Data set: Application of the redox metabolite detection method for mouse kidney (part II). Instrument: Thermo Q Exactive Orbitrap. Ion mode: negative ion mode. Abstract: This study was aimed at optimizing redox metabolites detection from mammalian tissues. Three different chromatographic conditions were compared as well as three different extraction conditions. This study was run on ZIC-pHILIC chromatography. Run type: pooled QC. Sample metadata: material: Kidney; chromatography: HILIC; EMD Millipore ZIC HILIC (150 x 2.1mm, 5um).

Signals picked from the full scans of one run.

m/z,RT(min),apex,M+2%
186.012,3.57,3.9e5,-
258.092,3.59,4.6e5,-
153.989,3.59,4.0e5,-
395.176,3.59,3.0e5,-
395.995,3.66,5.2e5,-
277.995,3.67,5.0e5,-
233.986,3.78,4.7e5,-
305.979,3.78,2.5e5,-
259.965,3.93,3.2e5,-
309.985,4.05,3.5e5,-
311.169,4.05,5.4e5,-
531.943,4.08,3.2e5,-
233.986,4.10,3.5e5,-
266.089,4.10,3.1e5,-
494.891,4.10,3.0e5,-
339.200,4.10,2.7e5,-
277.995,4.13,3.8e5,-
188.093,4.13,2.9e5,-
481.972,4.13,2.3e5,-
343.968,4.13,2.3e5,-
395.015,4.15,3.6e5,-
87.009,4.15,3.0e5,-
87.996,4.15,2.0e5,-
198.976,4.15,1.9e5,-
301.011,4.15,1.7e5,-
283.264,4.17,5.3e5,-
288.917,4.17,2.7e5,-
472.942,4.17,1.6e5,-
395.174,4.17,1.6e5,-
249.149,4.17,1.0e5,-
155.046,4.20,2.7e5,-
418.943,4.20,2.6e5,-
834.905,4.20,2.5e5,-
235.171,4.20,1.9e5,-
394.753,4.20,1.9e5,-
306.966,4.20,1.6e5,-
604.001,4.20,1.3e5,-
288.071,4.20,1.1e5,-
265.148,4.22,3.2e5,-
273.001,4.22,2.6e5,-
264.160,4.22,2.1e5,-
284.268,4.22,1.2e5,-
301.011,4.22,1.1e5,-
130.051,4.25,2.5e5,-
257.963,4.25,2.1e5,-
814.921,4.25,1.7e5,-
239.140,4.25,1.2e5,-
112.986,4.25,1.1e5,-
661.122,4.25,1.1e5,-
229.011,4.25,1.0e5,-
576.917,4.25,7.8e4,-
292.191,4.25,6.6e4,-
87.045,4.27,2.9e5,-
144.976,4.27,2.5e5,-
382.965,4.27,2.5e5,-
151.040,4.27,2.5e5,-
105.936,4.27,2.2e5,-
506.948,4.27,2.2e5,-
372.957,4.27,1.1e5,-
472.913,4.27,1.1e5,-
395.039,4.27,9.5e4,-
254.698,4.27,8.5e4,-
254.221,4.27,8.3e4,-
171.139,4.30,4.3e5,-
269.249,4.30,2.0e5,-
93.035,4.30,1.9e5,-
207.087,4.30,1.3e5,-
242.221,4.30,8.3e4,-
395.175,4.30,7.2e4,-
335.135,4.30,7.2e4,-
340.204,4.30,5.6e4,-
241.974,4.30,5.6e4,-
286.919,4.32,4.0e5,-
138.002,4.32,4.0e5,-
456.940,4.32,2.7e5,-
229.959,4.32,1.8e5,-
379.979,4.32,1.5e5,-
352.991,4.32,1.3e5,-
99.009,4.32,1.2e5,-
522.911,4.32,1.1e5,-
283.256,4.32,9.8e4,-
225.186,4.32,9.5e4,-
198.954,4.32,9.2e4,-
117.019,4.35,4.6e5,-
394.923,4.35,1.8e5,-
254.698,4.35,1.5e5,-
198.976,4.35,1.3e5,-
72.970,4.35,1.3e5,-
110.976,4.35,1.1e5,-
201.992,4.35,9.9e4,-
239.060,4.35,8.4e4,-
115.004,4.35,7.5e4,-
306.019,4.35,5.4e4,-
255.099,4.37,1.7e5,-
350.009,4.37,3.6e5,-
259.018,4.37,2.4e5,-
80.965,4.37,2.2e5,-
123.999,4.37,1.6e5,-
222.982,4.37,1.4e5,-
189.004,4.37,1.3e5,-
116.935,4.37,1.1e5,-
586.992,4.37,9.1e4,-
277.943,4.37,8.9e4,-
365.976,4.37,7.2e4,-
381.990,4.37,6.9e4,-
394.916,4.37,6.4e4,-
227.072,4.37,6.3e4,-
175.010,4.37,6.2e4,-
428.933,4.40,1.2e5,-
312.172,4.40,1.2e5,-
852.583,4.40,1.1e5,-
229.011,4.40,8.5e4,-
333.043,4.40,7.0e4,-
378.971,4.40,5.9e4,-
380.987,4.41,4.1e5,-
280.236,4.41,7.3e4,-
91.022,4.42,5.3e5,-
325.185,4.42,4.6e5,-
351.012,4.42,3.8e5,-
73.030,4.42,3.6e5,-
427.941,4.42,1.6e5,-
395.008,4.42,1.3e5,-
228.205,4.42,1.3e5,-
224.083,4.42,1.1e5,-
213.186,4.42,9.7e4,-
221.030,4.42,9.2e4,-
309.174,4.42,7.3e4,-
241.145,4.42,7.0e4,-
297.244,4.42,6.7e4,-
254.221,4.44,9.1e4,-
221.155,4.44,6.3e4,-
294.135,4.44,5.4e4,-
277.017,4.46,5.6e4,-
241.217,4.47,3.4e5,-
183.000,4.47,2.6e5,-
205.160,4.47,1.7e5,-
139.985,4.47,7.7e4,-
556.327,4.47,7.7e4,-
84.332,4.47,7.1e4,-
99.045,4.47,6.7e4,-
395.170,4.47,4.5e4,-
123.015,4.49,2.4e5,-
84.331,4.49,6.9e4,-
279.233,4.52,2.8e5,-
147.066,4.52,1.4e5,-
246.018,4.52,1.1e5,-
458.903,4.52,1.1e5,-
132.930,4.52,1.0e5,-
238.128,4.52,8.9e4,-
274.007,4.52,8.9e4,-
538.885,4.52,7.1e4,-
457.943,4.52,6.4e4,-
280.207,4.52,5.1e4,-
257.240,4.52,4.6e4,-
230.008,4.54,3.9e5,-
319.003,4.54,2.1e5,-
158.998,4.54,1.8e5,-
248.023,4.54,1.4e5,-
117.056,4.54,1.2e5,-
174.077,4.54,1.0e5,-
818.560,4.54,6.9e4,-
352.971,4.54,5.7e4,-
225.186,4.54,5.3e4,-
232.925,4.54,4.7e4,-
234.158,4.54,4.7e4,-
394.931,4.57,1.8e5,-
235.121,4.57,1.4e5,-
196.041,4.57,1.3e5,-
287.041,4.57,1.2e5,-
165.997,4.57,1.2e5,-
168.003,4.57,1.2e5,-
116.935,4.57,1.1e5,-
530.019,4.57,5.2e4,-
276.982,4.57,5.1e4,-
440.970,4.57,4.9e4,-
132.013,4.57,4.5e4,-
425.989,4.59,4.9e5,-
166.018,4.59,3.7e5,-
384.975,4.59,3.6e5,-
180.993,4.59,3.3e5,-
233.155,4.59,2.1e5,-
126.986,4.59,1.8e5,-
170.020,4.59,1.8e5,-
182.964,4.59,1.5e5,-
424.968,4.59,1.3e5,-
561.991,4.59,8.6e4,-
300.038,4.59,7.1e4,-
266.151,4.59,6.5e4,-
337.022,4.59,4.6e4,-
277.018,4.61,8.1e4,-
121.030,4.62,5.0e5,-
277.009,4.62,3.7e5,-
101.061,4.62,3.5e5,-
122.968,4.62,2.7e5,-
217.020,4.62,2.4e5,-
269.039,4.62,2.3e5,-
254.698,4.62,1.7e5,-
780.952,4.62,1.4e5,-
410.150,4.62,1.1e5,-
144.111,4.62,1.1e5,-
584.358,4.62,6.9e4,-
483.898,4.62,6.8e4,-
340.203,4.62,6.5e4,-
287.923,4.62,6.5e4,-
316.040,4.62,5.5e4,-
518.948,4.62,4.9e4,-
181.051,4.64,1.9e5,-
157.087,4.64,1.5e5,-
763.566,4.64,9.6e4,-
133.014,4.64,6.3e4,-
213.982,4.64,6.2e4,-
292.192,4.64,5.8e4,-
456.887,4.64,5.1e4,-
111.994,4.64,5.0e4,-
276.932,4.64,5.0e4,-
426.992,4.67,1.0e5,-
400.950,4.67,9.1e4,-
499.971,4.67,8.5e4,-
415.100,4.67,8.5e4,-
123.009,4.67,6.5e4,-
77.970,4.67,5.0e4,-
223.134,4.67,4.8e4,-
460.901,4.69,4.5e4,-
160.950,4.69,1.4e5,-
96.985,4.69,1.3e5,-
866.562,4.69,9.9e4,-
149.995,4.69,7.4e4,-
483.898,4.69,7.2e4,-
372.957,4.69,6.9e4,-
385.979,4.69,4.8e4,-
129.092,4.72,2.8e5,-
553.004,4.72,1.9e5,-
154.087,4.72,1.8e5,-
107.934,4.72,1.2e5,-
207.045,4.72,1.2e5,-
416.094,4.72,1.1e5,-
133.087,4.72,9.4e4,-
472.942,4.72,7.2e4,-
230.019,4.72,6.9e4,-
100.961,4.72,6.5e4,-
108.004,4.72,5.7e4,-
247.011,4.72,5.3e4,-
346.916,4.72,4.5e4,-
336.021,4.74,1.9e5,-
237.125,4.74,4.8e5,-
414.097,4.74,3.3e5,-
112.052,4.74,3.1e5,-
99.009,4.74,1.2e5,-
761.971,4.74,9.9e4,-
556.327,4.74,7.3e4,-
88.040,4.74,6.4e4,-
125.900,4.74,6.1e4,-
154.015,4.74,5.8e4,-
276.932,4.74,5.6e4,-
277.995,4.74,5.3e4,-
608.066,4.74,5.2e4,-
356.999,4.74,4.7e4,-
270.252,4.74,4.6e4,-
352.971,4.74,4.6e4,-
137.941,4.77,1.7e5,-
115.004,4.77,1.3e5,-
295.885,4.77,1.2e5,-
135.045,4.77,8.1e4,-
114.020,4.77,7.0e4,-
171.988,4.77,7.0e4,-
203.995,4.77,6.9e4,-
332.056,4.77,5.6e4,-
255.044,4.77,5.2e4,-
365.047,4.77,4.8e4,-
269.066,4.78,5.1e4,-
151.981,4.79,1.0e5,-
213.186,4.79,9.5e4,-
154.963,4.79,7.3e4,-
179.989,4.79,6.4e4,-
215.995,4.79,5.9e4,-
133.014,4.79,5.8e4,-
277.944,4.79,5.5e4,-
227.072,4.79,5.4e4,-
261.973,4.79,5.3e4,-
382.966,4.79,4.8e4,-
204.979,4.79,4.8e4,-
281.018,4.81,1.4e5,-
178.018,4.81,8.5e4,-
77.970,4.81,7.3e4,-
94.977,4.81,7.3e4,-
149.097,4.81,7.1e4,-
232.986,4.81,6.5e4,-
225.034,4.81,5.4e4,-
239.202,4.81,4.8e4,-
607.063,4.84,1.2e5,-
229.959,4.84,8.8e4,-
242.221,4.84,6.9e4,-
196.029,4.84,6.8e4,-
170.082,4.84,4.7e4,-
225.186,4.86,6.4e4,-
158.046,4.86,6.2e4,-
356.999,4.86,5.0e4,-
223.028,4.86,4.9e4,-
174.099,4.89,3.4e5,-
299.035,4.89,3.2e5,-
413.084,4.89,1.8e5,-
239.140,4.89,1.5e5,-
309.034,4.89,9.8e4,-
155.108,4.89,9.2e4,-
266.048,4.89,9.1e4,-
495.118,4.89,6.7e4,-
147.045,4.89,5.9e4,-
114.020,4.89,5.1e4,-
199.134,4.89,5.0e4,-
240.871,4.89,5.0e4,-
277.919,4.89,4.5e4,-
232.925,4.91,9.8e4,-
112.017,4.91,8.9e4,-
88.988,4.91,7.8e4,-
294.135,4.91,7.1e4,-
321.011,4.91,6.7e4,-
122.025,4.91,5.5e4,-
105.989,4.91,5.2e4,-
236.105,4.91,5.1e4,-
411.124,4.91,4.5e4,-
305.037,4.94,2.2e5,-
487.132,4.94,1.9e5,-
327.045,4.94,1.1e5,-
137.036,4.94,7.6e4,-
221.155,4.94,7.1e4,-
763.566,4.94,7.1e4,-
185.082,4.94,6.5e4,-
395.008,4.94,4.8e4,-
99.045,4.94,4.5e4,-
281.036,4.96,9.2e4,-
112.023,4.96,4.4e5,-
279.039,4.96,2.8e5,-
408.142,4.96,1.6e5,-
116.929,4.96,1.2e5,-
113.024,4.96,1.2e5,-
467.052,4.96,1.1e5,-
425.014,4.96,9.6e4,-
386.983,4.96,5.8e4,-
241.145,4.96,5.7e4,-
205.987,4.96,5.6e4,-
157.051,4.96,5.1e4,-
446.099,4.98,1.1e5,-
435.090,4.99,1.3e5,-
245.078,4.99,1.2e5,-
244.066,4.99,1.0e5,-
328.046,4.99,9.0e4,-
244.906,4.99,7.8e4,-
187.098,4.99,7.1e4,-
183.103,4.99,6.5e4,-
488.135,4.99,6.2e4,-
143.035,4.99,5.8e4,-
443.075,4.99,4.9e4,-
165.997,4.99,4.7e4,-
263.023,4.99,4.7e4,-
341.115,4.99,4.5e4,-
125.900,5.01,8.0e4,-
371.009,5.01,7.4e4,-
297.244,5.01,6.3e4,-
309.174,5.01,6.0e4,-
348.069,5.01,5.9e4,-
137.025,5.01,4.9e4,-
683.003,5.01,4.6e4,-
147.030,5.04,1.9e5,-
444.090,5.04,1.6e5,-
138.942,5.04,1.4e5,-
336.073,5.04,1.0e5,-
443.108,5.04,1.0e5,-
341.080,5.04,8.1e4,-
220.147,5.04,7.0e4,-
254.016,5.04,6.8e4,-
459.327,5.04,6.1e4,-
401.083,5.04,5.9e4,-
219.045,5.04,5.3e4,-
255.032,5.04,4.8e4,-
333.094,5.06,4.9e4,-
143.071,5.06,1.4e5,-
114.020,5.06,4.8e4,-
595.011,5.08,5.2e4,-
169.087,5.09,9.8e4,-
203.104,5.09,5.1e4,-
185.112,5.11,2.3e5,-
425.060,5.11,1.4e5,-
245.030,5.11,1.2e5,-
324.094,5.11,1.0e5,-
171.066,5.11,9.2e4,-
113.061,5.11,6.8e4,-
297.047,5.11,6.1e4,-
141.092,5.11,5.3e4,-
127.077,5.11,5.2e4,-
110.025,5.11,4.9e4,-
379.101,5.13,1.8e5,-
89.022,5.14,5.1e5,-
158.127,5.14,9.8e4,-
170.082,5.14,6.9e4,-
344.036,5.14,6.8e4,-
112.999,5.14,4.7e4,-
89.021,5.16,2.4e5,-
182.010,5.16,1.0e5,-
185.155,5.16,9.8e4,-
298.914,5.16,9.3e4,-
